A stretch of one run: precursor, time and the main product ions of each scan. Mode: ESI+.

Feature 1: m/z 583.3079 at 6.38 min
98.980: 12.0
155.005: 100.0
184.068: 74.1
185.071: 7.5
267.259: 10.4
317.054: 7.5
341.295: 31.1
342.297: 8.8
421.265: 5.9

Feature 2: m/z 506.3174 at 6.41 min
104.104: 30.2
107.086: 4.9
109.099: 9.4
118.068: 4.2
121.100: 4.6
124.997: 12.3
137.130: 5.2
147.115: 5.1
149.130: 5.9
155.010: 7.2
163.144: 4.2
166.059: 6.3
173.019: 5.2
184.070: 67.8
198.050: 5.2
205.189: 5.6
216.060: 13.9
240.094: 6.0
273.249: 4.1
291.262: 5.9
292.259: 4.1
334.304: 28.6
336.292: 5.2
339.282: 6.8
365.299: 100.0
366.300: 20.0
447.224: 4.9
503.340: 5.4

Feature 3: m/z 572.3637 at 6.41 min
104.105: 14.6
124.998: 5.3
184.070: 100.0
185.074: 9.7
572.364: 16.0

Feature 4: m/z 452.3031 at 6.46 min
155.007: 4.3
280.294: 100.0
281.297: 17.7
282.299: 6.5
298.302: 27.2
299.307: 10.0
378.269: 6.0
434.292: 5.8
452.302: 11.0

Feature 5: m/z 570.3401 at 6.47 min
104.057: 7.0
104.103: 30.9
104.122: 8.4
123.111: 6.9
146.977: 24.9
184.068: 35.6
198.150: 8.1
203.003: 7.0
217.191: 6.8
226.072: 7.4
227.195: 13.6
277.175: 7.4
292.274: 6.9
323.949: 7.3
341.111: 7.3
365.118: 6.9
365.302: 24.2
400.166: 7.2
431.250: 7.4
433.278: 8.0
479.327: 8.5
484.765: 7.7
490.234: 7.3
504.325: 9.8
511.266: 100.0
512.267: 24.8
513.270: 7.4
570.341: 19.3

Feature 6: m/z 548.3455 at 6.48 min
104.101: 16.3
124.993: 5.8
184.064: 100.0
185.067: 4.5
548.345: 16.6

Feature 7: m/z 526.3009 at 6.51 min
98.981: 6.2
155.005: 17.0
173.016: 9.2
267.260: 4.4
341.296: 100.0
342.299: 20.0
354.290: 10.4

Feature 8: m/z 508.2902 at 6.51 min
121.095: 6.4
135.112: 5.4
149.128: 4.4
184.067: 5.4
265.244: 6.9
308.287: 10.2
367.274: 100.0
368.276: 26.1
369.279: 5.1

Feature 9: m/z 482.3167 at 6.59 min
267.265: 5.3
285.274: 10.3
310.305: 9.7
339.284: 10.0
340.287: 4.4
341.298: 100.0
342.302: 21.3

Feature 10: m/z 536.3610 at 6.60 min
104.104: 20.3
124.997: 5.9
184.069: 100.0
185.072: 5.7
536.362: 16.0

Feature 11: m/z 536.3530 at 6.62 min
104.103: 20.2
124.993: 14.6
184.067: 100.0
185.070: 7.9
258.102: 4.2
341.294: 4.4
536.352: 19.0

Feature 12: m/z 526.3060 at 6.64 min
98.982: 7.6
124.997: 4.4
155.007: 18.5
173.018: 10.0
184.070: 100.0
185.072: 6.9
341.299: 99.1
342.302: 22.4
354.294: 11.5

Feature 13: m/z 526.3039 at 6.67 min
98.981: 9.5
124.996: 6.2
155.007: 15.8
173.016: 14.6
184.069: 77.1
185.073: 4.6
267.261: 5.2
341.298: 100.0
342.301: 25.4
354.293: 12.4
355.297: 4.2
421.263: 5.2

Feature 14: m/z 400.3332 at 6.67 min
61.912: 16.4
107.085: 15.8
116.970: 14.7
136.927: 16.0
144.095: 21.1
147.044: 15.2
168.969: 21.1
170.990: 16.4
183.070: 16.2
184.068: 21.3
192.959: 27.4
228.972: 14.1
229.947: 16.6
239.229: 18.5
240.230: 16.2
243.848: 14.3
278.949: 18.5
285.102: 15.8
301.878: 16.4
321.203: 42.9
331.214: 29.7
335.722: 14.1
339.215: 20.6
340.213: 16.0
341.259: 29.1
359.235: 14.9
371.968: 18.3
400.333: 100.0

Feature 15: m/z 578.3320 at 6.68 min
119.080: 15.0
125.054: 25.7
125.091: 8.7
135.114: 10.7
143.066: 30.9
155.004: 10.2
164.009: 10.0
173.073: 21.4
184.070: 100.0
185.103: 8.1
189.069: 16.1
209.855: 9.9
217.101: 73.0
218.105: 8.6
265.246: 9.2
271.980: 11.6
273.972: 12.0
279.263: 12.0
293.210: 10.1
293.294: 10.0
364.248: 29.7
390.266: 14.7
437.319: 68.4
438.318: 13.4
439.274: 8.9
439.324: 8.9
441.348: 14.4
465.370: 12.8

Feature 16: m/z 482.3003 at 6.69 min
155.001: 4.7
310.294: 14.7
341.287: 100.0
342.290: 17.9

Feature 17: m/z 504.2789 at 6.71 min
120.958: 8.1
136.924: 4.1
176.982: 8.4
184.061: 4.3
194.992: 11.1
290.918: 4.4
308.928: 4.8
341.286: 41.0
342.290: 9.0
364.951: 6.8
381.277: 4.1
443.227: 14.2
444.231: 7.2
459.194: 4.1
461.240: 100.0
462.244: 19.8
477.204: 9.8
478.208: 8.3
504.280: 10.1

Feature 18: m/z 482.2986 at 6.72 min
155.000: 6.1
310.291: 21.8
311.294: 4.8
341.285: 100.0
342.287: 30.2

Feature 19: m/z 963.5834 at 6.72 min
216.049: 5.4
310.291: 5.8
341.284: 97.6
342.286: 20.0
421.244: 8.3
464.284: 29.2
465.287: 7.2
482.296: 100.0
483.297: 30.4
484.299: 4.3

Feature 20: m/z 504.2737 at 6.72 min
120.957: 9.2
136.922: 7.2
145.987: 4.1
192.945: 5.4
194.991: 11.2
290.916: 7.9
308.926: 6.2
341.283: 43.9
342.287: 11.7
364.953: 4.4
381.273: 6.6
443.224: 16.0
459.187: 5.4
461.234: 100.0
462.236: 26.0
477.198: 10.4
478.202: 4.9
504.271: 17.7

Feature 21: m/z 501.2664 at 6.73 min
109.092: 5.9
120.958: 6.4
136.920: 17.2
184.060: 8.3
192.945: 7.1
194.989: 22.7
210.952: 6.5
234.892: 4.3
252.903: 5.4
267.253: 4.4
290.915: 11.3
308.924: 20.7
326.934: 4.1
341.283: 49.1
342.283: 6.7
346.937: 5.5
364.948: 10.8
381.270: 6.8
443.224: 12.5
459.185: 12.4
461.233: 100.0
462.236: 13.6
477.198: 26.9
478.201: 10.3
495.203: 7.8

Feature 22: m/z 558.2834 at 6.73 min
91.049: 5.6
95.080: 11.7
106.068: 6.8
107.077: 20.9
109.086: 5.6
110.066: 5.7
115.045: 5.8
117.061: 7.2
119.079: 5.9
121.094: 6.0
125.975: 5.9
133.097: 6.7
135.109: 7.7
140.062: 6.4
145.086: 14.7
149.123: 9.9
185.115: 7.6
203.165: 6.6
213.153: 5.6
241.101: 10.0
241.179: 6.0
246.171: 5.6
341.280: 8.2
357.881: 5.7
358.286: 8.7
417.272: 100.0
418.273: 23.8
555.332: 6.2

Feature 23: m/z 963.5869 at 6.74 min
216.050: 5.2
310.291: 5.9
341.286: 100.0
342.288: 24.6
421.245: 10.3
464.286: 29.2
465.288: 6.0
482.297: 88.9
483.298: 30.4

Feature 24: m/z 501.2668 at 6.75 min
136.921: 11.6
192.944: 4.9
194.990: 13.6
210.954: 9.0
228.962: 7.1
290.916: 12.4
308.926: 13.5
341.283: 55.6
342.285: 5.1
346.938: 9.0
364.949: 6.6
381.271: 7.8
421.174: 4.8
443.226: 19.1
459.188: 13.0
460.196: 5.8
461.235: 100.0
462.234: 9.6
477.200: 25.0
478.198: 8.5
495.210: 10.4

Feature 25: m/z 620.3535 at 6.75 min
184.061: 100.0
185.065: 7.6
331.934: 4.9
393.946: 11.9
413.950: 5.6
415.948: 4.3
455.959: 7.6
475.961: 7.2
477.959: 17.8
539.972: 33.2
557.981: 13.3
620.354: 4.2

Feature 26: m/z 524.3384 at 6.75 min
104.099: 13.6
124.992: 5.4
184.062: 100.0
185.065: 6.7
341.284: 7.3
506.328: 4.8
524.339: 19.8

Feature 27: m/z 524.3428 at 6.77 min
104.100: 16.4
124.992: 5.4
184.063: 100.0
185.065: 5.8
341.286: 4.5
524.342: 15.9

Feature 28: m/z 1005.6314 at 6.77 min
104.100: 9.0
184.062: 17.5
524.342: 100.0
525.344: 27.1
526.347: 5.3

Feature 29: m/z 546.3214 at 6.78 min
104.100: 20.0
146.973: 17.0
341.285: 19.2
487.251: 100.0
488.254: 26.2
546.320: 20.7

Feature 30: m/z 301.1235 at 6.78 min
97.095: 7.7
103.948: 8.2
104.100: 20.6
112.983: 25.4
118.912: 40.7
119.078: 7.8
124.992: 32.4
136.923: 100.0
139.023: 10.6
154.932: 45.5
162.936: 22.1
163.009: 12.3
172.941: 14.6
174.933: 15.5
180.950: 10.3
184.062: 89.9
185.064: 9.3
185.083: 8.6
190.949: 10.1
192.184: 8.9
192.944: 51.9
193.950: 8.8
194.962: 8.1
198.955: 11.7
210.955: 29.9
228.965: 10.8
240.084: 8.3
246.973: 10.7

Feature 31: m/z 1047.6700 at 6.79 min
104.099: 12.8
184.062: 25.4
506.327: 5.3
524.339: 100.0
525.340: 27.7
1047.668: 12.9

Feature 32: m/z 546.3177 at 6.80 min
104.099: 26.7
146.971: 18.8
341.282: 20.2
487.248: 100.0
488.250: 25.3
489.252: 4.5
546.317: 16.5

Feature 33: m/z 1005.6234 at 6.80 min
104.099: 8.9
184.061: 21.6
506.328: 4.3
524.337: 100.0
525.340: 30.5
526.341: 5.5

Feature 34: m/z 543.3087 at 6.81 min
104.099: 32.1
146.971: 19.4
341.282: 25.4
487.247: 100.0
488.251: 12.9
506.327: 7.0

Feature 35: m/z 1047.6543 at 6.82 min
104.098: 12.9
184.059: 24.2
506.319: 4.8
524.331: 100.0
525.332: 25.1
1047.651: 11.5

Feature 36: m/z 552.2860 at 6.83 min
98.975: 10.2
154.997: 25.1
173.006: 16.4
184.058: 18.5
275.250: 4.2
293.259: 9.7
367.290: 100.0
368.294: 26.7
369.295: 5.5
380.284: 19.3

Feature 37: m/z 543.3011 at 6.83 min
104.098: 37.9
146.969: 17.3
184.061: 7.2
341.277: 20.7
342.280: 4.4
487.240: 100.0
488.243: 13.3
506.318: 8.8

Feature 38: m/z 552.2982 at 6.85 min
98.976: 13.0
121.094: 5.4
135.109: 4.1
155.001: 26.0
173.009: 15.4
184.062: 19.1
275.258: 5.6
293.265: 8.4
367.298: 100.0
368.302: 21.3
369.304: 5.9
380.292: 13.7
381.298: 4.5

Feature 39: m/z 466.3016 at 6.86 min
154.999: 5.4
292.282: 4.9
294.298: 100.0
295.300: 30.0
296.302: 5.0
312.307: 26.9
339.265: 6.7
392.266: 6.4
448.292: 6.9
463.275: 40.1
464.280: 35.9
466.299: 13.0

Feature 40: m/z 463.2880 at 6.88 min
111.036: 1.3
122.096: 1.0
127.031: 1.3
134.058: 1.2
136.923: 1.0
156.072: 2.6
163.010: 1.6
184.063: 1.3
185.070: 1.7
186.081: 2.0
199.093: 1.2
208.955: 1.0
215.081: 3.3
228.966: 0.9
289.008: 1.0
292.289: 1.8
294.306: 14.3
310.302: 1.6
312.316: 4.9
337.152: 2.5
377.178: 2.1
378.185: 1.7
391.197: 1.0
392.214: 1.1
392.281: 1.3
398.367: 1.0
448.308: 1.5
463.288: 100.0

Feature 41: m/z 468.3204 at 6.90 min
98.978: 87.3
109.094: 14.7
112.992: 17.0
114.000: 13.6
125.125: 13.5
141.155: 18.8
142.019: 37.2
144.061: 12.6
155.002: 70.2
168.966: 12.4
169.016: 49.3
169.190: 15.1
173.012: 42.6
184.063: 30.0
187.030: 17.4
188.080: 12.8
197.213: 13.3
253.271: 13.1
294.299: 100.0
295.301: 17.7
312.309: 16.0
313.315: 20.7
327.313: 24.5
339.269: 42.7
425.279: 33.9
426.270: 16.5
465.288: 14.5
466.285: 16.1

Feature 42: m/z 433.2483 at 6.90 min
82.028: 6.0
83.097: 4.4
105.068: 6.6
107.079: 4.7
109.061: 4.7
112.992: 61.9
118.912: 4.3
121.089: 9.0
124.992: 10.9
135.108: 5.2
140.058: 6.6
143.077: 4.9
149.122: 4.5
154.124: 4.6
163.068: 5.0
169.016: 100.0
169.111: 4.9
170.018: 9.9
173.123: 5.1
184.063: 6.9
185.122: 5.3
189.037: 4.5
192.102: 4.4
207.202: 4.4
323.028: 4.6
350.259: 4.4
371.278: 4.4
430.289: 4.8

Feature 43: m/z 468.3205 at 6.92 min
85.948: 6.9
98.977: 41.5
112.995: 26.1
133.077: 6.3
142.018: 25.5
155.001: 34.1
156.006: 6.6
169.015: 33.1
173.012: 25.0
173.050: 8.2
188.999: 11.2
293.313: 6.6
294.300: 100.0
295.300: 22.1
310.172: 6.5
312.310: 24.5
313.151: 6.4
313.312: 10.0
320.795: 7.0
327.304: 17.2
339.270: 29.9
392.266: 11.0
393.274: 6.9
425.279: 21.0
435.027: 6.1
450.306: 8.8
465.291: 6.7
466.301: 11.8

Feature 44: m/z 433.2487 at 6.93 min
94.985: 7.0
97.096: 5.7
104.099: 5.7
112.994: 63.2
121.093: 15.4
139.006: 6.3
140.060: 5.7
147.008: 6.1
151.006: 5.1
158.151: 5.2
169.016: 100.0
170.017: 7.6
184.066: 13.4
186.971: 5.7
202.024: 5.1
206.045: 4.7
219.020: 6.3
227.955: 6.2
246.058: 4.9
281.162: 6.0
285.005: 4.7
303.012: 4.8
321.194: 5.4
335.077: 6.1
372.003: 4.7
374.199: 4.9
429.934: 5.1
431.264: 6.3

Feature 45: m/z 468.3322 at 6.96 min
77.964: 6.7
83.083: 7.3
98.979: 17.6
111.116: 6.8
112.998: 12.4
123.109: 6.9
124.010: 10.1
137.043: 7.2
150.952: 7.9
155.008: 7.9
155.041: 7.6
169.019: 28.7
177.118: 7.6
184.070: 7.0
215.133: 7.8
240.118: 6.9
294.307: 100.0
295.308: 16.3
312.317: 29.3
312.358: 8.1
313.320: 9.0
320.028: 8.1
339.282: 32.5
340.280: 7.9
393.288: 8.2
448.304: 7.5
448.335: 8.5
466.316: 12.6

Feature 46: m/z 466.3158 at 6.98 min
155.005: 5.5
294.307: 100.0
295.310: 25.0
312.316: 27.5
313.320: 5.8
392.280: 7.8
448.302: 6.7
466.316: 11.8

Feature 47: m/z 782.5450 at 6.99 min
146.977: 16.2
184.068: 100.0
466.314: 5.4
577.502: 5.1
599.483: 4.8
600.484: 4.2
723.469: 7.1
782.545: 10.1

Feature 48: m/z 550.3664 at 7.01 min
104.102: 16.9
124.994: 5.6
184.066: 100.0
185.069: 5.0
367.308: 5.1
532.354: 5.2
550.365: 18.4

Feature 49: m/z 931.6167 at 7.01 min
294.304: 20.5
295.309: 4.1
312.314: 15.1
448.301: 11.1
466.312: 100.0
467.314: 22.7
468.319: 4.1

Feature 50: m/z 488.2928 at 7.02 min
136.925: 9.1
154.936: 8.9
168.948: 5.2
176.986: 48.3
184.063: 8.1
192.948: 7.1
194.994: 8.0
210.959: 10.3
216.886: 5.0
234.897: 6.0
290.927: 7.5
294.305: 10.5
308.932: 7.7
312.316: 4.9
314.321: 5.9
346.949: 6.6
427.242: 16.0
443.203: 7.1
444.216: 5.5
445.252: 100.0
445.307: 6.5
446.253: 22.6
447.257: 9.9
448.229: 6.8
461.214: 8.5
462.217: 6.1
479.229: 7.7
488.291: 24.4

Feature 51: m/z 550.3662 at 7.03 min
104.102: 19.0
124.994: 6.6
184.066: 100.0
185.069: 6.8
532.354: 4.4
550.365: 15.7

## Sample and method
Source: Homo sapiens
Instrument: maXis
Run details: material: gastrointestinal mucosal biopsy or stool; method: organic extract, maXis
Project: Human dataset
